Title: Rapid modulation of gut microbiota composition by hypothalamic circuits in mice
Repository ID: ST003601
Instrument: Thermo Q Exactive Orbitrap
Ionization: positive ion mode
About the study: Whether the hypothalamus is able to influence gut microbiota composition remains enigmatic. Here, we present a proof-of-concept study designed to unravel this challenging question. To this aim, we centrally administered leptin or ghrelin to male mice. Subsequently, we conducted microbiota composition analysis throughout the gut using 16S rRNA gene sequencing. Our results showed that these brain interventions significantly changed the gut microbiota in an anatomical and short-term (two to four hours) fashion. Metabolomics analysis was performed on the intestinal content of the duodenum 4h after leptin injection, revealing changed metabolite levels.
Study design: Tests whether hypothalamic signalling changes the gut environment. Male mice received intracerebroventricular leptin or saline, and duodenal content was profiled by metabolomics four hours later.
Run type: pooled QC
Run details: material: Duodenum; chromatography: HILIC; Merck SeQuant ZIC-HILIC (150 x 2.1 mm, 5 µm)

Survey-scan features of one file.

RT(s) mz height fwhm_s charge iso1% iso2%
1151 158.0811 3.5e4 90 - - -
1154 395.7153 8.3e4 16 - - -
1154 175.9542 7.4e4 180 - - -
1154 226.1548 3.3e4 228 - - -
1158 83.0805 1.3e5 51 - - -
1158 81.0644 3.8e4 199 - - -
1161 215.9797 3.3e4 38 - - -
1164 114.0627 2.3e5 103 - - -
1164 69.0449 1.5e5 605 - - -
1164 117.1386 5.8e4 19 - - -
1164 348.3104 4.8e4 132 - - -
1164 143.1542 4.4e4 13 - - -
1164 267.9623 3.4e4 93 - - -
1167 88.0757 9.0e5 650 - - -
1167 171.1491 4.8e5 293 1 9 -
1167 168.1230 1.4e5 675 - - -
1167 128.1070 1.1e5 974 - - -
1167 635.5436 5.7e4 183 - - -
1167 156.0655 3.5e4 186 - - -
1170 144.9821 1.3e6 122 - - -
1170 192.9444 2.0e5 103 - - -
1170 75.0998 9.8e4 585 - - -
1170 208.9183 8.0e4 103 - - -
1170 150.0913 3.4e4 370 - - -
1174 110.0600 1.2e5 286 - - -
1174 161.1648 8.1e4 19 - - -
1180 121.9744 4.3e4 196 - - -
1183 76.0394 1.2e6 32 - - -
1183 123.0552 9.3e5 476 - - -
1183 72.0809 4.3e5 26 - - -
1183 165.9254 8.3e4 106 - - -
1183 90.0942 4.2e4 48 - - -
1183 250.9027 3.6e4 80 - - -
1183 186.0760 3.2e4 61 - - -
1186 131.1291 1.2e6 16 1 5 -
1186 83.0661 5.8e4 38 - - -
1186 84.0663 5.1e4 42 - - -
1186 114.1024 4.6e4 16 - - -
1193 79.9898 5.8e5 19 - - -
1193 114.0624 2.3e5 51 - - -
1193 126.0914 4.6e4 601 - - -
1193 211.1076 3.9e4 70 - - -
1193 380.3265 3.5e4 67 - - -
1193 188.1281 3.2e4 93 - - -
1196 107.9668 1.0e6 154 - - -
1196 123.9408 2.4e5 106 - - -
1196 96.0443 1.3e5 723 - - -
1196 136.0870 9.0e4 19 - - -
1196 114.0339 7.4e4 90 - - -
1196 114.0996 7.2e4 42 - - -
1196 135.0028 6.8e4 93 - - -
1196 228.1342 5.4e4 353 - - -
1196 277.9217 4.9e4 96 - - -
1196 227.9254 4.5e4 151 - - -
1196 230.9148 3.5e4 96 - - -
1199 113.0841 1.2e5 13 - - -
1199 134.0690 6.7e4 16 - - -
1202 188.1757 9.5e5 16 1 9 -
1202 123.0996 4.0e4 67 - - -
1206 103.1230 1.7e5 16 - - -
1206 638.5716 8.7e4 470 - - -
1222 159.1492 1.6e5 19 - - -
1225 74.0965 1.7e6 61 - - -
1225 142.0975 1.0e5 22 - - -
1225 241.9613 5.9e4 55 - - -
1225 244.0351 5.8e4 42 - - -
1225 227.9537 3.3e4 58 - - -
1225 138.1157 3.3e4 122 - - -
1225 174.1600 3.2e4 13 - - -
1228 79.9898 6.1e5 35 - - -
1228 208.0393 5.4e5 35 1 9 -
1228 225.0293 3.7e5 55 - - -
1228 227.0338 1.4e5 42 - - -
1228 122.5470 1.4e5 42 - - -
1228 213.0182 7.2e4 42 - - -
1228 171.0056 7.1e4 38 - - -
1228 139.0178 7.1e4 35 - - -
1228 251.9901 6.2e4 55 - - -
1228 222.9985 4.7e4 42 - - -
1231 181.0284 7.7e5 38 1 7 -
1231 193.9737 2.9e5 42 - - -
1231 125.9859 2.6e5 38 - - -
1231 102.0339 1.8e5 32 - - -
1231 129.1386 1.2e5 19 - - -
1231 186.0073 9.5e4 38 - - -
1231 296.9705 8.5e4 29 - - -
1231 156.1383 8.0e4 530 - - -
1231 313.9605 6.7e4 29 - - -
1231 140.0015 6.3e4 45 - - -
1231 207.9892 5.8e4 42 - - -
1231 222.0549 5.1e4 38 - - -
1231 183.9448 3.9e4 48 - - -
1231 200.0229 3.6e4 45 - - -
1234 141.1134 4.9e5 45 - - -
1234 72.0809 3.9e5 42 - - -
1234 184.0029 2.7e5 55 - - -
1234 186.0185 1.2e5 51 - - -
1234 210.9637 9.3e4 55 - - -
1234 268.9803 8.8e4 61 - - -
1234 312.9425 5.5e4 45 - - -
1234 237.9244 4.2e4 42 - - -
1234 114.0742 3.9e4 219 - - -
1234 241.0492 3.4e4 26 - - -
1238 114.0624 2.2e5 54 - - -
1238 220.9344 6.4e4 42 - - -
1238 203.0086 5.4e4 55 - - -
1241 76.0394 1.6e6 58 - - -
1241 104.0706 9.1e5 51 - - -
1247 79.9898 5.6e5 19 - - -
1247 114.0621 1.8e5 71 - - -
1247 155.0926 8.7e4 23 - - -
1260 114.0998 4.8e4 22 - - -
1273 104.0706 9.4e5 35 - - -
1279 74.0965 1.6e6 13 - - -
1283 90.0942 4.0e4 26 - - -
1292 190.1073 3.5e4 270 - - -
1295 74.0965 1.7e6 26 - - -
1295 144.9821 1.2e6 26 - - -
1295 141.1134 4.8e5 58 - - -
1295 426.3208 4.8e4 447 - - -
1295 165.0509 3.6e4 97 - - -
1305 72.0809 1.3e6 26 1 5 -
1305 111.0895 7.2e4 19 - - -
1305 174.0848 3.6e4 13 - - -
1308 114.0623 2.1e5 138 - - -
1308 114.0340 6.2e4 45 - - -
1312 83.0404 1.2e5 42 - - -
1318 151.0614 1.8e6 13 - - -
1318 84.0637 1.7e6 13 - - -
1328 104.0706 8.7e5 80 - - -
1328 85.0760 3.9e4 257 - - -
1331 114.0687 3.5e5 16 - - -
1334 115.0695 1.3e6 242 - - -
1334 118.0662 2.3e5 13 - - -
1334 83.0808 1.4e5 32 - - -
1334 160.0756 1.3e5 16 - - -
1334 114.0990 7.5e4 35 - - -
1334 161.1073 7.5e4 45 - - -
1334 179.1178 4.0e4 212 - - -
1334 180.0873 4.0e4 51 - - -
1334 212.1028 4.0e4 341 - - -
1334 292.2267 3.9e4 129 - - -
1334 181.0971 3.7e4 100 - - -
1334 156.0654 3.6e4 171 - - -
1334 169.1335 3.5e4 61 - - -
1334 145.0971 3.5e4 42 - - -
1334 225.1233 3.3e4 26 - - -
1337 144.9821 1.3e6 16 - - -
1337 662.5710 5.3e4 560 1 47 -
1337 396.3102 4.0e4 116 - - -
1341 197.0008 4.3e5 389 1 7 -
1341 634.5403 1.2e5 569 - - -
1341 175.9542 7.9e4 267 - - -
1341 174.1349 7.7e4 19 - - -
1341 238.0991 5.8e4 412 - - -
1341 89.0791 4.6e4 604 - - -
1341 388.3050 4.1e4 39 - - -
1344 141.1134 5.0e5 48 - - -
1344 114.0629 2.1e5 64 - - -
1344 209.9459 1.3e5 408 - - -
1344 636.5544 4.7e4 363 - - -
1344 373.3136 3.5e4 61 - - -
1347 79.9898 5.5e5 100 - - -
1347 83.0578 3.6e5 84 - - -
1347 151.0964 1.6e5 630 - - -
1347 195.0055 4.0e4 193 - - -
1347 639.5737 3.7e4 566 - - -
1347 267.9624 3.4e4 154 - - -
1347 134.0712 3.3e4 164 - - -
1347 161.1283 3.3e4 45 - - -
1350 610.5402 9.5e4 537 - - -
1350 115.1229 3.3e4 145 - - -
1350 115.0726 3.2e4 206 - - -
1370 74.0965 1.7e6 13 - - -
1373 79.9898 5.4e5 16 - - -
1376 81.0425 8.9e4 103 - - -
1376 230.9148 4.5e4 122 - - -
1376 239.6420 4.2e4 26 - - -
1382 83.0810 1.1e5 48 - - -
1386 111.0441 1.1e5 23 - - -
1386 142.9386 4.5e4 103 - - -
1389 144.9821 1.2e6 55 - - -
1389 74.0601 7.7e5 161 - - -
1389 141.1134 5.0e5 74 - - -
1389 61.0287 2.9e5 42 - - -
1389 286.6917 5.6e4 35 - - -
1392 74.0965 1.6e6 29 - - -
1395 114.0996 5.3e4 81 - - -
1395 227.9254 4.3e4 61 - - -
1398 142.9480 9.2e4 187 - - -
1398 277.9217 8.9e4 67 - - -
1408 122.0844 4.8e5 35 - - -
1408 114.0704 1.8e5 177 - - -
1408 158.9640 7.6e4 271 - - -
1408 114.0338 6.6e4 106 - - -
1408 154.0722 5.3e4 83 - - -
1408 254.6529 3.6e4 61 - - -
1411 104.0706 1.1e6 38 - - -
1411 114.0621 1.7e5 93 - - -
1414 74.0965 1.7e6 26 - - -
